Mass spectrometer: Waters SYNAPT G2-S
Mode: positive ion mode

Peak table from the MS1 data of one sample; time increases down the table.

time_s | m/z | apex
396 | 183.9890 | 2.3e3
399 | 235.1300 | 2.6e3
399 | 140.0685 | 2.3e3
408 | 291.1565 | 3.4e3
416 | 448.2626 | 2.5e3
420 | 213.1464 | 7.2e3
420 | 249.1462 | 2.5e3
424 | 667.4206 | 3.0e3
428 | 261.1096 | 1.8e4
428 | 477.2833 | 4.2e3
428 | 499.2966 | 4.1e3
428 | 455.2706 | 4.0e3
428 | 521.3076 | 3.3e3
428 | 565.3363 | 2.2e3
436 | 528.3172 | 4.5e3
436 | 506.3048 | 4.5e3
436 | 550.3291 | 4.3e3
436 | 462.2669 | 4.2e3
436 | 572.3420 | 3.2e3
436 | 594.3547 | 2.3e3
440 | 484.2908 | 4.8e3
440 | 277.1410 | 2.8e3
445 | 288.2895 | 8.2e4
445 | 310.2715 | 3.1e3
448 | 513.3113 | 6.8e3
448 | 579.3511 | 6.6e3
448 | 557.3378 | 6.4e3
448 | 535.8272 | 4.3e3
448 | 491.8008 | 3.1e3
448 | 623.3787 | 3.1e3
448 | 601.8660 | 3.0e3
453 | 244.2640 | 2.8e4
453 | 167.9941 | 1.4e4
453 | 486.6189 | 2.3e3
457 | 286.2739 | 2.7e4
457 | 608.3724 | 6.8e3
457 | 271.1884 | 4.0e3
457 | 652.8980 | 2.5e3
460 | 506.3027 | 3.0e3
460 | 769.4849 | 2.9e3
465 | 316.3211 | 3.8e4
465 | 275.1618 | 6.8e3
465 | 115.9643 | 3.1e3
465 | 229.1427 | 2.9e3
469 | 491.2992 | 6.6e3
469 | 513.3118 | 6.0e3
469 | 293.1724 | 4.1e3
469 | 535.3222 | 3.9e3
474 | 425.2603 | 7.9e3
474 | 447.2720 | 6.7e3
474 | 469.2865 | 6.4e3
477 | 542.3331 | 1.7e4
477 | 564.3449 | 1.4e4
477 | 586.3595 | 8.8e3
477 | 139.9882 | 6.0e3
477 | 608.8737 | 4.1e3
477 | 100.9571 | 3.4e3
477 | 505.9682 | 2.8e3
477 | 359.2202 | 2.7e3
477 | 667.4067 | 2.4e3
482 | 498.3071 | 2.2e4
482 | 659.4066 | 1.3e4
482 | 520.8214 | 9.2e3
482 | 462.2721 | 5.6e3
482 | 461.9435 | 5.4e3
482 | 681.9206 | 5.3e3
482 | 703.4314 | 4.4e3
482 | 506.2964 | 4.3e3
482 | 476.6182 | 3.8e3
482 | 645.3825 | 3.5e3
482 | 656.9272 | 3.4e3
482 | 569.6748 | 2.7e3
482 | 432.5925 | 2.4e3
482 | 491.6286 | 2.3e3
486 | 593.3659 | 3.4e4
486 | 432.2687 | 2.6e4
486 | 476.2944 | 2.6e4
486 | 615.3801 | 2.5e4
486 | 454.2815 | 2.4e4
486 | 637.3923 | 1.9e4
486 | 841.5486 | 1.0e4
486 | 590.8889 | 7.8e3
486 | 525.3134 | 6.8e3
486 | 623.3688 | 5.2e3
486 | 601.3562 | 4.6e3
486 | 540.3262 | 4.2e3
486 | 634.9153 | 4.1e3
486 | 554.9986 | 3.4e3
486 | 626.3977 | 2.8e3
486 | 141.9835 | 2.6e3
490 | 549.3407 | 5.1e4
490 | 571.3540 | 3.6e4
490 | 710.4408 | 1.6e4
490 | 481.2901 | 1.2e4
490 | 466.6143 | 1.1e4
490 | 495.9646 | 9.8e3
490 | 732.4533 | 9.6e3
490 | 546.8629 | 8.3e3
490 | 568.8759 | 7.6e3
490 | 510.6373 | 7.5e3
